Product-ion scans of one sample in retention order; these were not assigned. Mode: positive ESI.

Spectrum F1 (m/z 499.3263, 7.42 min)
m/z = 499.3247 | relInt = 100;
m/z = 497.3464 | relInt = 14;
m/z = 496.5826 | relInt = 6;
m/z = 496.4072 | relInt = 5;
m/z = 373.7153 | relInt = 4;
m/z = 313.3241 | relInt = 4;
m/z = 307.2685 | relInt = 6;
m/z = 283.2635 | relInt = 4;
m/z = 282.2815 | relInt = 5;
m/z = 261.2577 | relInt = 9;
m/z = 234.2338 | relInt = 4;
m/z = 207.7894 | relInt = 5;
m/z = 177.1627 | relInt = 4;
m/z = 177.1155 | relInt = 7;
m/z = 176.1523 | relInt = 4;
m/z = 154.1310 | relInt = 4;
m/z = 146.0901 | relInt = 4;
m/z = 127.9134 | relInt = 4;
m/z = 109.1050 | relInt = 5;
m/z = 109.0653 | relInt = 4;
m/z = 89.0614 | relInt = 7;
m/z = 81.0685 | relInt = 4

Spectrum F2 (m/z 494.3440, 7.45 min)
m/z = 377.3011 | relInt = 6;
m/z = 310.2808 | relInt = 19;
m/z = 309.2803 | relInt = 100;
m/z = 284.2633 | relInt = 14;
m/z = 284.2214 | relInt = 6;
m/z = 283.2636 | relInt = 72;
m/z = 276.1312 | relInt = 6;
m/z = 256.2327 | relInt = 7;
m/z = 255.2260 | relInt = 13;
m/z = 235.2116 | relInt = 6;
m/z = 209.8258 | relInt = 6;
m/z = 199.1237 | relInt = 15;
m/z = 178.1258 | relInt = 10;
m/z = 177.1143 | relInt = 28;
m/z = 171.1412 | relInt = 9;
m/z = 138.0691 | relInt = 7;
m/z = 133.0880 | relInt = 23;
m/z = 129.0923 | relInt = 8;
m/z = 124.0807 | relInt = 10;
m/z = 89.0619 | relInt = 28;
m/z = 87.0440 | relInt = 10;
m/z = 80.0551 | relInt = 17

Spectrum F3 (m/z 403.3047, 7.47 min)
m/z = 401.3217 | relInt = 2;
m/z = 312.2971 | relInt = 2;
m/z = 284.2660 | relInt = 16;
m/z = 283.2632 | relInt = 100;
m/z = 166.0860 | relInt = 18;
m/z = 147.0578 | relInt = 2;
m/z = 120.0805 | relInt = 14;
m/z = 98.9862 | relInt = 2

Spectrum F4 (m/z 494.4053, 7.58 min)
m/z = 494.4068 | relInt = 4;
m/z = 478.3821 | relInt = 4;
m/z = 477.3799 | relInt = 13;
m/z = 284.2665 | relInt = 20;
m/z = 283.2634 | relInt = 100

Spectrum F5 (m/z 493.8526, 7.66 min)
m/z = 485.8463 | relInt = 3;
m/z = 485.3343 | relInt = 4;
m/z = 478.3791 | relInt = 2;
m/z = 477.3777 | relInt = 12;
m/z = 373.2154 | relInt = 2;
m/z = 309.2550 | relInt = 2;
m/z = 285.2634 | relInt = 3;
m/z = 284.2675 | relInt = 15;
m/z = 284.2223 | relInt = 2;
m/z = 283.2631 | relInt = 100;
m/z = 221.1392 | relInt = 3;
m/z = 177.1113 | relInt = 8;
m/z = 164.1131 | relInt = 2;
m/z = 155.0963 | relInt = 2;
m/z = 137.1385 | relInt = 2;
m/z = 133.0873 | relInt = 8;
m/z = 89.0594 | relInt = 7;
m/z = 87.0429 | relInt = 3

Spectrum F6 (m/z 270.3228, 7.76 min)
m/z = 213.1560 | relInt = 28;
m/z = 185.0219 | relInt = 45;
m/z = 121.1039 | relInt = 39;
m/z = 99.1194 | relInt = 51;
m/z = 85.1009 | relInt = 100

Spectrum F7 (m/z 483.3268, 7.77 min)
m/z = 483.3309 | relInt = 12;
m/z = 481.5618 | relInt = 3;
m/z = 481.3500 | relInt = 100;
m/z = 481.2570 | relInt = 2

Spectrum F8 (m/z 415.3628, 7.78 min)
m/z = 413.3116 | relInt = 7;
m/z = 395.3227 | relInt = 11;
m/z = 340.2759 | relInt = 5;
m/z = 310.2792 | relInt = 13;
m/z = 309.2803 | relInt = 48;
m/z = 297.2821 | relInt = 5;
m/z = 273.2270 | relInt = 11;
m/z = 271.1972 | relInt = 5;
m/z = 256.2068 | relInt = 4;
m/z = 255.2104 | relInt = 10;
m/z = 206.1278 | relInt = 6;
m/z = 205.1254 | relInt = 9;
m/z = 191.1058 | relInt = 26;
m/z = 190.0976 | relInt = 5;
m/z = 177.0895 | relInt = 7;
m/z = 152.0746 | relInt = 6;
m/z = 151.0759 | relInt = 100;
m/z = 133.0692 | relInt = 5;
m/z = 131.0866 | relInt = 7;
m/z = 125.1312 | relInt = 6;
m/z = 123.0806 | relInt = 8;
m/z = 111.1185 | relInt = 7

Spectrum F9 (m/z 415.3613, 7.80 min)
m/z = 415.3585 | relInt = 10;
m/z = 396.2671 | relInt = 3;
m/z = 395.3207 | relInt = 3;
m/z = 311.2951 | relInt = 3;
m/z = 310.2786 | relInt = 3;
m/z = 309.2784 | relInt = 33;
m/z = 295.3243 | relInt = 3;
m/z = 283.1719 | relInt = 4;
m/z = 217.1174 | relInt = 3;
m/z = 208.1460 | relInt = 5;
m/z = 205.1190 | relInt = 4;
m/z = 199.1547 | relInt = 4;
m/z = 191.1062 | relInt = 25;
m/z = 166.0868 | relInt = 4;
m/z = 165.0910 | relInt = 5;
m/z = 161.1343 | relInt = 5;
m/z = 161.0621 | relInt = 5;
m/z = 157.0967 | relInt = 3;
m/z = 152.0758 | relInt = 7;
m/z = 151.0755 | relInt = 100;
m/z = 123.0818 | relInt = 9;
m/z = 111.1184 | relInt = 5

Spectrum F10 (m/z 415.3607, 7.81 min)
m/z = 411.2825 | relInt = 3;
m/z = 323.2812 | relInt = 3;
m/z = 273.2226 | relInt = 8;
m/z = 271.2658 | relInt = 3;
m/z = 254.1984 | relInt = 3;
m/z = 219.1410 | relInt = 7;
m/z = 211.1567 | relInt = 3;
m/z = 191.1073 | relInt = 18;
m/z = 177.0890 | relInt = 3;
m/z = 175.1178 | relInt = 3;
m/z = 175.0896 | relInt = 3;
m/z = 165.1713 | relInt = 4;
m/z = 165.0942 | relInt = 3;
m/z = 152.0804 | relInt = 5;
m/z = 151.0748 | relInt = 100;
m/z = 133.0810 | relInt = 4;
m/z = 124.0700 | relInt = 3;
m/z = 123.1110 | relInt = 3;
m/z = 120.0656 | relInt = 4;
m/z = 98.1063 | relInt = 3;
m/z = 97.1008 | relInt = 3;
m/z = 81.0709 | relInt = 7

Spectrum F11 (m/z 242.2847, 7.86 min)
m/z = 242.2820 | relInt = 100;
m/z = 99.1148 | relInt = 6;
m/z = 85.1011 | relInt = 8

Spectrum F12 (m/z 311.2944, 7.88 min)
m/z = 311.2963 | relInt = 100;
m/z = 309.3161 | relInt = 8;
m/z = 309.2790 | relInt = 14;
m/z = 308.9059 | relInt = 6;
m/z = 293.2943 | relInt = 7;
m/z = 293.2182 | relInt = 8;
m/z = 270.3053 | relInt = 7;
m/z = 266.2437 | relInt = 6;
m/z = 226.2549 | relInt = 6;
m/z = 188.0678 | relInt = 8;
m/z = 182.1681 | relInt = 10;
m/z = 172.1256 | relInt = 5;
m/z = 156.0966 | relInt = 7;
m/z = 129.0703 | relInt = 6;
m/z = 93.0573 | relInt = 7;
m/z = 83.0845 | relInt = 11

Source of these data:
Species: Homo sapiens
Acquired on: maXis
Study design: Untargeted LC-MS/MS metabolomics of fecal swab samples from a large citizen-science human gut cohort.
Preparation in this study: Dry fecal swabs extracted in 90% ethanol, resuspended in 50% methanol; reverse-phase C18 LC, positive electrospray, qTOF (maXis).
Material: feces
Extract: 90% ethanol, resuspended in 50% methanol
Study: AmericanGut3K dataset
Keywords: Fecal
MassIVE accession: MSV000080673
